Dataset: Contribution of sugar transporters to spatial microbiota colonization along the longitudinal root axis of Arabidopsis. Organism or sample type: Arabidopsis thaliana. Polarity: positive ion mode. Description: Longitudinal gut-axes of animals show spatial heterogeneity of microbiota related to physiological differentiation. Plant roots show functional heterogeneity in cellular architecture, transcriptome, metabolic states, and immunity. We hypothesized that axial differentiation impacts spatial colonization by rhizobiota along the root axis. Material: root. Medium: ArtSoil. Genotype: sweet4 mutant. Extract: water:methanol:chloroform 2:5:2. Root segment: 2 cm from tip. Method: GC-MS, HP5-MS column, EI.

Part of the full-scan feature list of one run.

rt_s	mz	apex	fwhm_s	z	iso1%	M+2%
649	206.0	4.0e3	2	-	-	-
649	337.1	2.2e3	2	1	25	15
649	352.1	1.9e3	2	1	31	23
650	283.1	2.7e3	2	1	27	17
652	97.0	1.8e3	7	-	-	-
652	173.0	2.0e3	2	-	-	-
652	172.0	1.8e3	2	-	-	-
653	262.1	2.4e3	2	-	-	-
653	503.1	3.7e3	2	-	-	-
653	505.1	1.6e3	2	1	30	-
653	327.0	6.4e3	2	-	-	-
653	341.0	3.6e3	2	1	36	24
653	328.9	1.8e3	2	-	-	-
654	415.0	5.8e3	2	1	42	30
654	327.9	2.7e3	2	-	-	-
654	399.0	2.4e3	2	1	41	-
654	504.1	2.0e3	2	-	-	-
654	271.0	6.3e3	2	1	22	15
654	113.1	3.4e3	3	-	-	-
655	98.0	2.5e3	3	-	-	-
655	99.0	5.2e3	3	-	-	-
655	70.1	3.7e3	3	-	-	-
655	85.1	8.9e3	3	-	-	-
655	155.1	2.1e3	3	-	-	-
655	71.1	1.1e4	3	-	-	-
655	223.0	2.6e3	2	-	-	-
655	83.0	2.2e3	2	-	-	-
655	72.1	1.5e4	2	-	-	-
655	134.0	1.3e4	2	-	-	-
655	264.1	9.0e3	2	-	-	-
655	132.0	5.0e3	2	-	-	-
655	260.0	3.9e3	2	1	27	-
655	205.0	3.6e3	2	-	-	-
655	259.0	1.8e3	2	-	-	-
655	87.0	1.8e3	3	-	-	-
655	293.0	1.8e3	1	1	26	22
655	161.0	1.7e3	2	-	-	-
656	221.1	1.6e4	2	-	-	-
656	143.0	1.6e4	2	1	17	24
656	305.1	1.1e4	2	-	-	-
